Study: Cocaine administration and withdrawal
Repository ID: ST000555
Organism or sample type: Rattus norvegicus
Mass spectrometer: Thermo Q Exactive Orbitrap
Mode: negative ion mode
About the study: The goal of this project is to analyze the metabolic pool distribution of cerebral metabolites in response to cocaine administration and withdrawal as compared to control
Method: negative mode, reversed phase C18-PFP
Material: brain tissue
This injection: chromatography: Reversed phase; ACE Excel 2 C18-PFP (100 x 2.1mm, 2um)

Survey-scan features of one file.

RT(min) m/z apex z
0.67 886.7 1.3e4 -
0.67 531.0 1.3e4 -
0.67 461.0 1.3e4 -
0.67 877.0 1.3e4 -
0.68 208.0 3.4e4 -
0.68 317.2 3.2e4 -
0.68 750.0 2.8e4 -
0.68 837.1 2.3e4 -
0.68 970.0 2.1e4 -
0.68 812.9 2.0e4 -
0.68 281.1 1.9e4 -
0.68 619.9 1.8e4 -
0.68 472.0 1.8e4 -
0.68 964.8 1.7e4 -
0.68 919.3 1.6e4 -
0.68 408.9 1.6e4 -
0.68 786.8 1.6e4 -
0.68 303.0 1.5e4 -
0.68 723.8 1.5e4 -
0.68 973.8 1.5e4 -
0.68 600.5 1.3e4 -
0.68 809.8 1.1e4 -
0.68 116.1 3.0e4 -
0.68 285.0 2.9e4 -
0.68 219.0 2.7e4 -
0.68 380.2 2.6e4 -
0.68 795.9 2.6e4 -
0.68 406.0 2.4e4 -
0.68 884.8 2.3e4 -
0.68 882.2 2.2e4 -
0.68 278.3 2.1e4 -
0.68 159.1 2.0e4 -
0.68 561.8 1.9e4 -
0.68 581.1 1.7e4 -
0.68 203.0 1.7e4 -
0.68 613.0 1.7e4 -
0.68 420.0 1.6e4 -
0.68 542.9 1.6e4 -
0.68 910.2 1.6e4 -
0.68 239.1 1.6e4 -
0.68 106.1 1.6e4 -
0.68 462.7 1.6e4 -
0.68 148.1 1.4e4 -
0.68 590.9 1.4e4 -
0.68 458.9 1.4e4 -
0.68 418.9 1.3e4 -
0.68 264.1 1.2e4 -
0.68 533.0 1.1e4 -
0.68 744.1 1.1e4 -
0.68 570.2 1.0e4 -
0.69 262.9 3.5e4 -
0.69 349.1 3.3e4 -
0.69 102.0 2.6e4 -
0.69 277.1 2.0e4 -
0.69 153.1 1.9e4 -
0.69 232.1 1.8e4 -
0.69 562.2 1.8e4 -
0.69 712.1 1.7e4 -
0.69 501.8 1.6e4 -
0.69 852.9 1.6e4 -
0.69 522.0 1.6e4 -
0.69 370.1 1.5e4 -
0.69 225.0 1.4e4 -
0.69 163.1 1.4e4 -
0.69 576.5 1.3e4 -
0.69 132.1 1.2e4 -
0.69 871.8 1.0e4 -
0.69 85.0 9.0e3 -
0.69 755.7 8.7e3 -
0.70 429.9 3.6e4 -
0.70 350.2 3.6e4 -
0.70 131.1 3.5e4 -
0.70 222.1 3.5e4 -
0.70 322.1 3.4e4 -
0.70 354.1 3.2e4 -
0.70 151.1 3.0e4 -
0.70 355.1 2.3e4 -
0.70 320.9 2.2e4 -
0.70 121.1 2.1e4 -
0.70 194.1 2.0e4 -
0.70 209.1 1.5e4 -
0.70 231.1 1.5e4 -
0.70 257.0 1.4e4 -
0.70 555.9 1.3e4 -
0.70 369.1 2.8e4 -
0.70 338.0 2.3e4 -
0.70 109.0 2.2e4 -
0.70 363.0 1.7e4 -
0.70 552.9 1.3e4 -
0.71 688.8 2.8e4 -
0.71 379.1 2.6e4 -
0.71 103.0 2.2e4 -
0.71 205.0 1.6e4 -
0.71 752.2 1.3e4 -
0.72 540.7 3.5e4 -
0.72 524.4 1.8e4 -
0.72 676.0 1.7e4 -
0.72 692.1 1.1e4 -
0.72 96.1 7.8e3 -
0.72 540.1 1.8e4 -
